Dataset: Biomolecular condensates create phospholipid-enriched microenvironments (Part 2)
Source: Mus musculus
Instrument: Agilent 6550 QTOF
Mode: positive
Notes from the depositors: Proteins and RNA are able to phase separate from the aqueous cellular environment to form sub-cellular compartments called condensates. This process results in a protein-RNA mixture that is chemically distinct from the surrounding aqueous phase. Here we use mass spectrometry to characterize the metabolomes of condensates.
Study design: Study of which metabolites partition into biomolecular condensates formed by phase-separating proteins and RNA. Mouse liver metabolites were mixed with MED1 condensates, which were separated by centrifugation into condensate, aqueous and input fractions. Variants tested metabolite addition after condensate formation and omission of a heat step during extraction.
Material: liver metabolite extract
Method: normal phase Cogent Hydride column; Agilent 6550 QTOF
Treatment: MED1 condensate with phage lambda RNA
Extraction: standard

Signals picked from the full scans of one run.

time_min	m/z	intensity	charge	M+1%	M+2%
1.73	264.1	9.4e4	-	-	-
1.73	627.5	8.7e4	1	38	-
1.73	514.3	8.2e4	-	-	-
1.73	531.3	8.0e4	-	-	-
1.73	466.2	7.4e4	-	-	-
1.73	343.3	7.0e4	-	-	-
1.73	728.6	7.0e4	-	-	-
1.73	573.3	4.5e4	-	-	-
1.73	674.5	4.2e4	-	-	-
1.73	385.1	4.1e4	-	-	-
1.73	449.2	4.0e4	-	-	-
1.74	869.4	7.6e4	-	-	-
1.76	292.1	3.4e5	-	-	-
1.76	614.5	2.8e5	1	35	20
1.76	228.2	1.1e5	-	-	-
1.76	558.4	9.8e4	-	-	-
1.76	808.4	9.5e4	1	42	-
1.76	257.2	5.8e4	-	-	-
1.78	307.1	9.6e6	1	12	2
1.78	500.4	1.3e5	1	25	-
1.78	329.1	1.0e5	-	-	-
1.78	700.6	4.7e4	1	41	-
1.79	442.3	1.3e5	1	25	-
1.79	600.5	8.4e4	1	30	-
1.79	59.1	8.4e4	-	-	-
1.79	572.4	7.2e4	-	-	-
1.79	345.1	6.1e4	-	-	-
1.79	686.5	5.7e4	-	-	-
1.79	678.5	5.3e4	-	-	-
1.81	772.6	1.6e5	1	44	-
1.81	384.3	8.3e4	1	29	-
1.81	664.5	4.5e4	-	-	-
1.83	658.5	2.8e5	1	34	8
1.83	309.2	5.2e4	-	-	-
1.84	744.6	5.6e4	-	-	-
1.88	644.5	4.4e4	-	-	-
1.91	816.6	7.2e4	1	49	-
1.91	213.2	4.3e4	-	-	-
1.93	241.2	6.8e4	1	25	-
1.93	241.2	5.4e4	-	-	-
1.96	419.1	3.9e4	-	-	-
1.98	269.2	7.8e4	1	25	-
1.98	269.2	6.9e4	1	29	-
1.98	327.3	5.1e4	-	-	-
1.99	297.2	6.3e4	-	-	-
1.99	271.2	5.2e4	-	-	-
1.99	313.2	4.5e4	-	-	-
1.99	325.3	4.0e4	-	-	-
2.01	702.5	8.3e4	1	40	-
2.01	241.2	7.9e4	-	-	-
2.01	415.2	7.4e4	-	-	-
2.01	255.2	7.2e4	1	21	-
2.01	313.3	6.5e4	-	-	-
2.01	271.2	5.3e4	-	-	-
2.01	327.3	4.2e4	-	-	-
2.02	269.2	7.9e4	1	25	-
2.02	283.2	5.5e4	-	-	-
2.04	283.2	5.4e4	-	-	-
2.04	299.2	5.0e4	-	-	-
2.06	227.2	6.1e4	-	-	-
2.08	315.3	4.0e4	-	-	-
2.09	255.2	6.3e4	-	-	-
2.09	283.3	5.5e4	1	26	-
2.11	227.2	5.6e4	-	-	-
2.11	285.2	5.1e4	-	-	-
2.11	257.2	4.9e4	-	-	-
2.11	311.3	4.3e4	-	-	-
2.11	243.2	4.1e4	-	-	-
2.12	299.3	6.3e4	-	-	-
2.16	285.2	5.9e4	-	-	-
2.16	297.3	5.8e4	-	-	-
2.16	353.2	5.6e4	-	-	-
2.16	213.2	5.2e4	-	-	-
2.16	213.2	4.7e4	-	-	-
2.17	272.2	6.6e4	1	28	-
2.19	609.1	5.0e4	-	-	-
2.22	146.1	1.4e5	-	-	-
2.27	218.1	5.9e4	-	-	-
2.27	614.5	5.2e4	1	36	-
2.27	860.7	4.3e4	1	49	-
2.31	201.1	1.2e5	-	-	-
2.31	244.2	1.0e5	1	18	-
2.36	746.6	5.8e4	1	43	-
2.39	230.2	4.2e4	-	-	-
2.41	250.1	6.5e5	1	14	-
2.42	158.1	7.4e4	-	-	-
2.44	188.1	4.9e4	-	-	-
2.49	89.1	1.8e5	-	-	-
2.49	658.5	5.4e4	1	35	-
2.57	537.3	7.2e4	1	35	-
2.64	123.1	7.4e6	1	6	1
2.65	373.0	7.3e4	-	-	-
2.70	391.3	4.2e4	-	-	-
2.72	283.3	5.2e4	-	-	-
2.74	298.1	1.9e5	1	30	-
2.74	144.1	9.3e4	-	-	-
2.74	269.2	7.7e4	1	22	-
2.74	213.2	5.1e4	-	-	-
2.74	702.5	4.0e4	1	38	-
2.75	162.1	5.9e4	-	-	-
2.77	227.2	6.4e4	-	-	-
2.82	255.2	7.3e4	1	21	-
2.84	241.2	7.8e4	-	-	-
2.84	142.0	7.7e4	-	-	-
2.92	176.1	2.4e5	-	-	-
2.92	158.1	1.9e5	-	-	-
3.02	174.1	5.6e4	-	-	-
3.07	255.2	6.1e4	-	-	-
3.07	638.1	5.5e4	1	29	-
3.08	61.0	1.8e5	-	-	-
3.08	195.1	1.8e5	-	-	-
3.12	901.2	5.9e4	-	-	-
3.15	930.2	7.9e4	1	38	-
3.20	259.1	4.6e4	-	-	-
3.32	139.1	1.9e5	-	-	-
3.35	121.1	1.1e5	-	-	-
3.42	89.1	1.6e5	-	-	-
3.48	285.2	4.2e4	-	-	-
3.71	239.2	1.7e5	1	12	-
3.73	137.0	1.1e6	1	6	-
3.73	256.2	4.9e4	-	-	-
3.73	250.1	4.6e4	-	-	-
3.76	269.1	2.2e5	1	13	-
3.78	537.2	7.9e4	-	-	-
3.98	268.1	1.9e5	-	-	-
4.06	153.1	5.8e4	-	-	-
4.09	296.1	6.9e4	-	-	-
4.11	132.1	1.3e5	-	-	-
4.11	346.0	8.9e4	-	-	-
4.11	317.1	7.0e4	-	-	-
4.11	251.0	5.7e4	-	-	-
4.44	300.2	9.2e4	-	-	-
4.44	283.2	5.9e4	-	-	-
4.71	227.2	5.2e4	-	-	-
4.72	269.2	4.2e4	-	-	-
4.75	296.1	5.2e4	-	-	-
4.75	255.2	3.9e4	-	-	-
4.84	241.2	4.3e4	-	-	-
4.94	930.2	6.4e4	1	38	-
4.95	901.2	4.4e4	-	-	-
5.25	288.1	5.5e5	1	11	6
5.25	867.2	1.8e5	1	32	19
5.25	270.1	4.9e4	-	-	-
5.25	1154.3	4.6e4	-	-	-
5.27	575.1	9.3e4	-	-	-
5.32	344.2	1.5e5	1	19	-
5.38	136.1	3.4e5	1	7	-
5.42	764.5	4.0e4	-	-	-
5.48	331.1	3.0e5	-	-	-
5.93	59.1	5.9e4	-	-	-
5.96	388.3	1.8e5	1	19	-
6.06	129.1	7.0e4	-	-	-
6.29	159.1	1.5e5	-	-	-
6.34	764.5	6.4e4	1	50	-
6.51	432.3	1.3e5	1	22	-
6.53	744.6	6.5e4	-	-	-
6.56	716.5	5.6e4	-	-	-
6.56	718.5	5.5e4	-	-	-
6.59	173.1	5.9e4	-	-	-
6.67	126.0	8.7e5	1	3	5
6.67	668.1	2.3e5	1	22	18
6.67	1085.2	9.0e4	1	38	-
6.67	1210.3	5.9e4	-	-	-
6.67	251.0	5.3e4	-	-	-
6.69	835.2	1.5e5	1	30	-
6.71	960.2	1.1e5	-	-	-
6.86	143.1	1.9e5	-	-	-
6.99	476.3	1.0e5	-	-	-
7.07	284.1	2.5e5	-	-	-
7.42	520.3	7.9e4	-	-	-
7.52	921.2	2.2e5	1	34	-
7.52	609.1	6.6e4	-	-	-
7.53	317.1	9.0e4	-	-	-
7.53	901.2	8.3e4	1	33	-
7.82	233.1	8.2e4	-	-	-
7.82	564.4	5.5e4	-	-	-
7.87	293.1	2.3e7	1	18	3
7.87	160.1	3.2e5	-	-	-
7.87	247.1	1.3e5	-	-	-
8.06	900.2	6.7e4	1	38	-
8.08	189.1	3.8e5	-	-	-
8.10	351.2	4.8e4	-	-	-
8.21	120.1	9.0e4	-	-	-
8.23	166.1	2.8e5	1	11	-
8.23	608.4	5.8e4	-	-	-
8.31	187.1	2.4e5	-	-	-
8.33	182.1	1.7e5	-	-	-
8.39	574.1	1.4e5	1	20	-
8.44	59.1	6.0e4	-	-	-
8.48	176.1	3.3e5	1	8	-
8.48	190.1	2.0e5	-	-	-
8.49	284.1	8.7e4	-	-	-
8.49	130.1	6.3e4	-	-	-
8.49	102.1	5.3e4	-	-	-
8.51	371.1	1.7e5	-	-	-
8.53	194.1	6.2e5	1	9	-
8.56	666.1	6.6e4	-	-	-
8.56	652.4	4.6e4	-	-	-
8.59	150.1	2.0e5	-	-	-
8.59	133.0	3.9e4	-	-	-
